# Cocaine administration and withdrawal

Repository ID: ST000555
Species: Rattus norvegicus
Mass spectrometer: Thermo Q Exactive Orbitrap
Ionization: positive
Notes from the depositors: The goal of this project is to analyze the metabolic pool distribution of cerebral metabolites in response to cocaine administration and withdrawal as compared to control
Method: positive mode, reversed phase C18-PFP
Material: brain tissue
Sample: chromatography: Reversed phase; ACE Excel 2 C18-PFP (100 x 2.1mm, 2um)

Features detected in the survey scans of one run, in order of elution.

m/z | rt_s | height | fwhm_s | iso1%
898.0 | 242 | 2.8e4 | 2 | -
95.3 | 243 | 8.9e4 | 9 | -
850.2 | 243 | 5.7e4 | 3 | -
871.2 | 243 | 4.0e4 | 5 | -
969.2 | 243 | 3.2e4 | 8 | -
850.8 | 243 | 3.2e4 | 3 | -
875.9 | 243 | 3.1e4 | 4 | -
865.0 | 243 | 2.9e4 | 3 | -
405.9 | 243 | 5.7e4 | 3 | -
590.9 | 243 | 5.5e4 | 3 | -
807.4 | 243 | 4.0e4 | 2 | -
815.8 | 243 | 3.7e4 | 4 | -
100.2 | 243 | 3.5e4 | 61 | -
798.8 | 243 | 2.7e4 | 3 | -
300.2 | 243 | 4.9e4 | 4 | -
907.1 | 243 | 4.5e4 | 4 | -
407.4 | 243 | 2.9e4 | 2 | -
129.2 | 244 | 7.4e4 | 3 | -
854.4 | 244 | 3.6e4 | 4 | -
836.9 | 244 | 3.2e4 | 2 | -
975.0 | 244 | 5.0e4 | 4 | -
194.2 | 245 | 6.4e4 | 6 | -
612.7 | 245 | 4.7e4 | 2 | -
302.2 | 245 | 3.9e4 | 3 | -
331.2 | 245 | 3.7e4 | 7 | -
304.1 | 245 | 3.0e4 | 4 | -
134.3 | 245 | 2.8e4 | 4 | -
420.4 | 245 | 7.9e4 | 2 | -
360.2 | 245 | 4.1e4 | 4 | -
422.1 | 245 | 3.4e4 | 3 | -
864.1 | 245 | 3.3e4 | 7 | -
604.3 | 245 | 3.1e4 | 4 | -
867.4 | 245 | 3.0e4 | 4 | -
855.1 | 245 | 3.0e4 | 8 | -
861.4 | 245 | 3.0e4 | 4 | -
884.3 | 245 | 2.8e4 | 8 | -
853.5 | 246 | 5.5e4 | 3 | -
326.1 | 246 | 4.0e4 | 3 | 36
920.9 | 246 | 3.7e4 | 9 | -
817.8 | 246 | 3.6e4 | 5 | -
873.2 | 246 | 2.8e4 | 2 | -
926.5 | 246 | 9.2e4 | 3 | 87
910.9 | 246 | 7.6e4 | 4 | 68
858.5 | 246 | 7.4e4 | 3 | 81
818.2 | 246 | 6.4e4 | 3 | -
835.1 | 246 | 5.4e4 | 6 | -
893.6 | 246 | 3.9e4 | 5 | -
955.2 | 246 | 3.8e4 | 4 | -
697.3 | 246 | 3.6e4 | 3 | -
278.1 | 246 | 3.4e4 | 3 | -
832.2 | 246 | 3.3e4 | 6 | -
826.8 | 246 | 3.3e4 | 3 | -
824.7 | 246 | 3.2e4 | 3 | -
948.3 | 246 | 3.2e4 | 2 | 94
695.0 | 246 | 3.1e4 | 3 | -
744.7 | 246 | 3.0e4 | 4 | -
833.4 | 246 | 3.0e4 | 3 | -
926.0 | 247 | 1.1e5 | 2 | 57
975.8 | 247 | 9.6e4 | 3 | -
929.0 | 247 | 9.4e4 | 3 | 54
907.8 | 247 | 8.1e4 | 6 | -
995.0 | 247 | 7.5e4 | 3 | 50
95.0 | 247 | 7.2e4 | 4 | -
644.2 | 247 | 7.0e4 | 2 | -
956.1 | 247 | 6.1e4 | 4 | -
921.5 | 247 | 5.8e4 | 3 | 65
923.3 | 247 | 5.2e4 | 4 | 52
903.0 | 247 | 5.1e4 | 7 | 50
750.8 | 247 | 4.6e4 | 4 | -
934.2 | 247 | 4.6e4 | 4 | -
996.3 | 247 | 4.5e4 | 4 | 100
964.0 | 247 | 4.2e4 | 3 | -
827.5 | 247 | 3.9e4 | 3 | -
951.4 | 247 | 3.8e4 | 5 | -
867.8 | 247 | 3.7e4 | 4 | -
944.7 | 247 | 3.7e4 | 2 | -
920.4 | 247 | 3.6e4 | 3 | -
745.4 | 247 | 3.5e4 | 2 | 70
946.9 | 247 | 3.3e4 | 3 | -
900.7 | 247 | 3.3e4 | 4 | -
876.7 | 247 | 3.3e4 | 8 | -
695.7 | 247 | 3.1e4 | 4 | -
792.1 | 247 | 3.0e4 | 4 | 62
895.6 | 247 | 2.9e4 | 5 | 91
626.4 | 247 | 2.8e4 | 2 | -
435.1 | 247 | 7.4e4 | 2 | 23
981.5 | 247 | 7.2e4 | 3 | 83
813.7 | 247 | 6.9e4 | 3 | -
988.7 | 247 | 6.7e4 | 3 | 84
929.5 | 247 | 6.5e4 | 4 | 84
818.6 | 247 | 5.4e4 | 4 | 62
980.7 | 247 | 5.4e4 | 4 | -
899.3 | 247 | 4.7e4 | 4 | 68
881.8 | 247 | 4.5e4 | 2 | 70
892.7 | 247 | 3.8e4 | 6 | -
953.0 | 247 | 3.5e4 | 5 | -
992.5 | 247 | 3.3e4 | 4 | -
951.8 | 247 | 3.3e4 | 4 | -
862.3 | 247 | 3.3e4 | 4 | -
888.3 | 247 | 3.3e4 | 3 | -
815.5 | 247 | 3.2e4 | 6 | -
891.1 | 247 | 3.2e4 | 8 | -
977.4 | 247 | 2.8e4 | 8 | -
879.2 | 247 | 1.2e5 | 4 | -
643.7 | 247 | 9.4e4 | 3 | -
842.4 | 247 | 4.3e4 | 5 | -
429.5 | 247 | 4.3e4 | 4 | -
993.5 | 247 | 4.2e4 | 4 | -
635.0 | 247 | 4.1e4 | 2 | -
903.4 | 247 | 3.9e4 | 2 | 68
104.2 | 247 | 3.7e4 | 101 | -
836.1 | 247 | 2.9e4 | 8 | -
969.7 | 247 | 2.9e4 | 13 | -
426.4 | 248 | 8.9e4 | 3 | 26
843.4 | 248 | 6.6e4 | 4 | 44
878.8 | 248 | 6.6e4 | 6 | -
943.3 | 248 | 5.2e4 | 4 | -
912.7 | 248 | 3.8e4 | 5 | -
985.9 | 248 | 3.2e4 | 2 | 51
977.0 | 248 | 3.0e4 | 8 | -
735.7 | 248 | 2.9e4 | 4 | -
451.5 | 248 | 6.2e4 | 2 | -
853.0 | 248 | 5.8e4 | 2 | -
346.3 | 248 | 5.4e4 | 3 | -
730.0 | 248 | 3.7e4 | 4 | -
665.7 | 249 | 1.2e5 | 3 | -
785.7 | 249 | 5.5e4 | 3 | -
444.1 | 249 | 4.5e4 | 2 | -
735.3 | 249 | 4.4e4 | 3 | 45
438.4 | 249 | 4.4e4 | 3 | 42
315.1 | 249 | 4.0e4 | 4 | -
316.1 | 249 | 3.6e4 | 3 | -
347.3 | 249 | 3.4e4 | 3 | -
945.2 | 249 | 3.2e4 | 4 | -
668.0 | 249 | 2.8e4 | 2 | -
810.8 | 249 | 1.2e5 | 3 | -
665.5 | 249 | 1.1e5 | 3 | -
298.3 | 249 | 5.2e4 | 2 | -
299.3 | 249 | 3.4e4 | 3 | -
432.7 | 249 | 3.1e4 | 2 | -
906.3 | 249 | 2.8e4 | 4 | 85
813.6 | 250 | 6.5e4 | 4 | -
834.3 | 250 | 5.3e4 | 5 | 60
819.1 | 250 | 3.0e4 | 4 | -
872.2 | 250 | 1.2e5 | 5 | -
464.4 | 250 | 1.0e5 | 3 | -
885.1 | 250 | 7.7e4 | 5 | -
886.1 | 250 | 7.0e4 | 4 | 76
821.5 | 250 | 6.2e4 | 5 | -
876.0 | 250 | 6.0e4 | 3 | -
888.1 | 250 | 5.9e4 | 4 | 66
466.1 | 250 | 4.9e4 | 3 | -
941.1 | 250 | 4.7e4 | 2 | -
224.2 | 250 | 4.4e4 | 3 | -
784.7 | 250 | 4.2e4 | 3 | -
826.5 | 250 | 4.1e4 | 3 | -
453.1 | 250 | 3.7e4 | 3 | -
890.6 | 250 | 3.6e4 | 3 | -
795.9 | 250 | 3.3e4 | 2 | -
458.9 | 250 | 3.0e4 | 2 | -
843.9 | 250 | 2.8e4 | 2 | -
805.8 | 251 | 9.0e4 | 4 | -
827.3 | 251 | 7.9e4 | 3 | 36
824.7 | 251 | 7.1e4 | 3 | 50
206.8 | 251 | 6.3e4 | 4 | -
823.7 | 251 | 6.2e4 | 3 | -
784.2 | 251 | 5.1e4 | 4 | -
877.6 | 251 | 4.4e4 | 5 | 85
820.4 | 251 | 4.1e4 | 7 | 70
794.9 | 251 | 3.6e4 | 4 | -
892.0 | 251 | 3.1e4 | 3 | -
670.5 | 251 | 3.0e4 | 4 | -
833.2 | 251 | 3.0e4 | 5 | -
909.5 | 251 | 2.9e4 | 2 | -
694.3 | 251 | 2.8e4 | 2 | -
885.6 | 251 | 8.5e4 | 4 | -
464.8 | 251 | 6.4e4 | 3 | -
954.3 | 251 | 6.2e4 | 3 | 48
836.7 | 251 | 4.4e4 | 1 | 34
861.1 | 251 | 3.4e4 | 4 | -
877.9 | 251 | 2.9e4 | 5 | -
937.2 | 251 | 8.4e4 | 4 | -
286.2 | 251 | 6.2e4 | 4 | -
294.4 | 251 | 5.1e4 | 2 | -
958.4 | 251 | 3.9e4 | 4 | -
287.2 | 251 | 3.8e4 | 4 | -
868.6 | 251 | 3.8e4 | 3 | -
701.2 | 251 | 3.2e4 | 6 | -
474.6 | 251 | 3.2e4 | 3 | -
952.8 | 252 | 8.4e4 | 2 | 84
883.6 | 252 | 4.5e4 | 3 | 65
462.1 | 252 | 4.2e4 | 3 | 30
971.2 | 252 | 3.9e4 | 5 | -
863.3 | 252 | 3.4e4 | 2 | -
960.1 | 252 | 3.0e4 | 5 | -
709.6 | 252 | 8.7e4 | 3 | -
947.1 | 252 | 4.8e4 | 5 | -
712.9 | 252 | 4.5e4 | 1 | 58
945.0 | 252 | 4.5e4 | 4 | 94
936.5 | 252 | 3.3e4 | 3 | -
965.7 | 252 | 3.0e4 | 3 | -
976.3 | 252 | 2.8e4 | 2 | -
998.6 | 253 | 3.1e4 | 5 | -
731.5 | 253 | 9.0e4 | 2 | 34
495.3 | 253 | 7.5e4 | 3 | -
999.1 | 253 | 7.1e4 | 3 | -
488.1 | 253 | 6.1e4 | 2 | -
476.6 | 253 | 5.3e4 | 2 | -
489.1 | 253 | 3.6e4 | 2 | -
999.6 | 254 | 1.0e5 | 4 | -
482.5 | 254 | 8.2e4 | 3 | -
495.6 | 254 | 5.6e4 | 5 | -
988.5 | 254 | 3.2e4 | 3 | -
914.4 | 254 | 5.2e4 | 4 | -
482.1 | 254 | 4.3e4 | 3 | -
497.2 | 255 | 6.5e4 | 3 | -
502.8 | 255 | 6.3e4 | 2 | -
491.3 | 255 | 5.8e4 | 2 | 30
754.3 | 255 | 3.4e4 | 3 | -
984.9 | 255 | 3.0e4 | 6 | -
893.0 | 255 | 2.8e4 | 4 | -
966.2 | 256 | 7.0e4 | 3 | -
775.7 | 256 | 6.4e4 | 2 | -
511.7 | 256 | 6.2e4 | 2 | 31
972.1 | 256 | 8.1e4 | 4 | 44
524.8 | 256 | 7.5e4 | 3 | 37
517.4 | 256 | 7.3e4 | 2 | 49
324.0 | 256 | 4.6e4 | 3 | -
178.1 | 256 | 2.9e4 | 4 | -
977.4 | 257 | 8.0e4 | 2 | 67
971.7 | 257 | 7.4e4 | 4 | 48
307.2 | 257 | 6.4e4 | 2 | 32
979.8 | 257 | 5.2e4 | 3 | 55
506.0 | 257 | 4.4e4 | 2 | 38
240.0 | 257 | 4.0e4 | 2 | -
329.4 | 257 | 3.4e4 | 9 | -
978.8 | 257 | 3.3e4 | 3 | -
985.4 | 257 | 3.3e4 | 5 | -
987.4 | 257 | 3.2e4 | 6 | 88
994.6 | 257 | 5.0e4 | 3 | -
967.2 | 257 | 4.7e4 | 4 | -
323.2 | 257 | 3.0e4 | 3 | -
532.1 | 258 | 6.8e4 | 2 | -
539.3 | 258 | 6.7e4 | 3 | -
520.7 | 258 | 6.5e4 | 2 | -
95.2 | 258 | 6.4e4 | 10 | -
533.0 | 258 | 4.5e4 | 2 | -
793.9 | 258 | 4.2e4 | 3 | -
797.5 | 258 | 4.2e4 | 2 | -
190.2 | 258 | 2.9e4 | 6 | -
187.0 | 258 | 1.0e5 | 54 | -
526.4 | 258 | 5.4e4 | 3 | 48
540.8 | 258 | 6.3e4 | 3 | 30
546.9 | 259 | 1.0e5 | 2 | 35
554.2 | 259 | 8.7e4 | 2 | 51
541.2 | 259 | 8.1e4 | 3 | -
535.3 | 259 | 5.8e4 | 2 | -
175.0 | 259 | 5.2e4 | 37 | -
819.6 | 259 | 4.0e4 | 1 | -
954.4 | 259 | 3.9e4 | 3 | -
176.1 | 259 | 3.4e4 | 21 | -
867.7 | 259 | 5.7e4 | 2 | -
969.6 | 259 | 3.3e4 | 3 | -
568.7 | 260 | 5.4e4 | 2 | -
954.8 | 260 | 5.4e4 | 3 | -
555.9 | 260 | 6.8e4 | 3 | 21
561.4 | 260 | 6.6e4 | 2 | -
550.1 | 260 | 6.3e4 | 2 | 23
562.3 | 260 | 5.1e4 | 2 | 49
877.5 | 260 | 4.6e4 | 3 | 41
208.7 | 260 | 4.6e4 | 3 | -
117.2 | 260 | 3.9e4 | 15 | -
569.2 | 260 | 3.8e4 | 3 | -
953.5 | 260 | 3.6e4 | 4 | -
825.6 | 260 | 3.4e4 | 2 | -
841.9 | 260 | 3.2e4 | 3 | -
211.1 | 260 | 3.1e4 | 15 | -
155.1 | 261 | 5.1e4 | 59 | -
86.5 | 261 | 3.9e4 | 9 | -
993.5 | 261 | 3.4e4 | 7 | -
583.5 | 261 | 5.3e4 | 2 | -
821.5 | 261 | 4.7e4 | 3 | -
564.7 | 261 | 4.6e4 | 2 | -
231.0 | 261 | 4.0e4 | 3 | -
576.2 | 261 | 6.1e4 | 2 | 51
570.4 | 261 | 5.5e4 | 2 | 34
206.4 | 261 | 5.0e4 | 4 | -
982.9 | 261 | 4.9e4 | 2 | 72
986.7 | 261 | 4.1e4 | 4 | -
947.9 | 261 | 3.8e4 | 2 | 42
452.3 | 261 | 3.8e4 | 3 | -
440.8 | 261 | 3.2e4 | 2 | -
912.0 | 261 | 3.0e4 | 3 | 58
977.3 | 262 | 9.0e4 | 4 | -
921.1 | 262 | 8.6e4 | 4 | 72
242.1 | 262 | 8.4e4 | 2 | -
997.5 | 262 | 7.1e4 | 3 | -
988.1 | 262 | 7.0e4 | 3 | 70
989.7 | 262 | 6.6e4 | 2 | 35
914.5 | 262 | 6.3e4 | 3 | -
591.0 | 262 | 5.0e4 | 2 | -
934.3 | 262 | 4.1e4 | 4 | -
830.2 | 262 | 4.0e4 | 3 | -
585.4 | 262 | 3.9e4 | 4 | -
453.2 | 262 | 3.9e4 | 3 | -
996.8 | 262 | 3.4e4 | 3 | 98
933.2 | 262 | 3.2e4 | 3 | -
737.2 | 262 | 3.0e4 | 3 | 40
94.3 | 262 | 2.9e4 | 10 | -
857.5 | 262 | 2.8e4 | 3 | -
982.2 | 262 | 1.2e5 | 2 | -
987.6 | 262 | 1.0e5 | 3 | -
909.2 | 262 | 8.6e4 | 2 | 32
976.5 | 262 | 7.4e4 | 3 | -
454.3 | 262 | 6.0e4 | 6 | -
915.2 | 262 | 5.9e4 | 3 | -
598.3 | 262 | 5.6e4 | 2 | -
585.0 | 262 | 5.2e4 | 3 | -
991.4 | 262 | 4.2e4 | 4 | -
962.4 | 262 | 3.3e4 | 3 | 81
932.2 | 262 | 3.0e4 | 3 | -
923.9 | 262 | 2.8e4 | 3 | -
926.7 | 262 | 2.8e4 | 3 | -
976.8 | 263 | 9.8e4 | 3 | -
920.1 | 263 | 8.4e4 | 3 | -
921.5 | 263 | 5.9e4 | 3 | -
592.1 | 263 | 3.7e4 | 3 | -
930.1 | 263 | 7.5e4 | 3 | -
599.8 | 263 | 4.4e4 | 2 | 44
606.1 | 263 | 4.0e4 | 3 | 37
908.3 | 263 | 3.2e4 | 6 | -
899.4 | 263 | 2.8e4 | 4 | 50
463.0 | 264 | 6.9e4 | 2 | 40
605.5 | 264 | 4.1e4 | 2 | 48
475.3 | 264 | 4.3e4 | 2 | -
614.5 | 264 | 3.3e4 | 4 | -
625.9 | 264 | 1.1e5 | 2 | -
620.1 | 264 | 5.0e4 | 2 | -
614.3 | 264 | 3.9e4 | 2 | -
621.1 | 264 | 3.7e4 | 3 | -
470.1 | 264 | 3.1e4 | 4 | -
461.2 | 264 | 2.9e4 | 4 | -
944.6 | 265 | 5.0e4 | 3 | -
629.0 | 265 | 3.8e4 | 2 | -
970.8 | 265 | 3.3e4 | 4 | 85
863.2 | 265 | 3.2e4 | 2 | -
204.9 | 265 | 1.0e5 | 31 | -
640.5 | 265 | 9.3e4 | 2 | -
485.1 | 265 | 6.7e4 | 2 | -
486.3 | 265 | 6.5e4 | 3 | -
634.8 | 266 | 4.6e4 | 2 | 27
843.2 | 266 | 3.3e4 | 3 | -
655.4 | 266 | 9.7e4 | 2 | -
495.9 | 266 | 6.8e4 | 2 | -
497.1 | 266 | 5.6e4 | 3 | -
206.9 | 266 | 5.5e4 | 24 | -
951.6 | 266 | 5.5e4 | 3 | -
290.3 | 266 | 4.7e4 | 3 | -
487.5 | 266 | 4.5e4 | 2 | -
649.6 | 266 | 4.0e4 | 2 | 46
291.2 | 266 | 2.9e4 | 3 | -
491.8 | 266 | 2.9e4 | 3 | -
946.3 | 267 | 7.7e4 | 2 | 33
952.4 | 267 | 5.9e4 | 2 | 91
965.7 | 267 | 4.8e4 | 3 | 77
943.9 | 267 | 4.2e4 | 3 | -
498.4 | 267 | 3.4e4 | 2 | -
850.9 | 267 | 3.4e4 | 5 | -
957.4 | 267 | 3.1e4 | 3 | 82
236.1 | 267 | 3.1e4 | 3 | -
289.3 | 267 | 3.0e4 | 4 | -
644.1 | 267 | 3.0e4 | 3 | -
904.6 | 267 | 2.9e4 | 2 | -
866.5 | 267 | 1.1e5 | 3 | -
995.0 | 267 | 6.7e4 | 3 | -
506.9 | 267 | 6.0e4 | 3 | -
669.9 | 267 | 5.3e4 | 3 | 53
921.9 | 267 | 5.3e4 | 2 | -
945.9 | 267 | 5.1e4 | 3 | 50
851.4 | 267 | 4.5e4 | 2 | 52
985.3 | 267 | 4.4e4 | 3 | -
877.3 | 267 | 3.9e4 | 4 | -
839.1 | 267 | 3.5e4 | 4 | 52
775.7 | 267 | 3.4e4 | 2 | -
938.7 | 267 | 3.4e4 | 3 | 80
658.6 | 267 | 2.9e4 | 2 | -
789.0 | 267 | 2.9e4 | 4 | -
964.6 | 267 | 2.7e4 | 3 | -
884.6 | 267 | 7.1e4 | 3 | 90
878.6 | 267 | 5.3e4 | 3 | -
883.1 | 267 | 5.1e4 | 5 | -
879.5 | 267 | 5.0e4 | 3 | -
878.1 | 267 | 4.5e4 | 4 | -
508.3 | 267 | 4.3e4 | 2 | -
890.4 | 267 | 4.2e4 | 4 | -
808.6 | 267 | 3.9e4 | 4 | 81
502.9 | 267 | 3.8e4 | 2 | -
845.8 | 267 | 3.3e4 | 4 | -
494.1 | 267 | 3.2e4 | 3 | -
893.4 | 267 | 2.9e4 | 4 | -
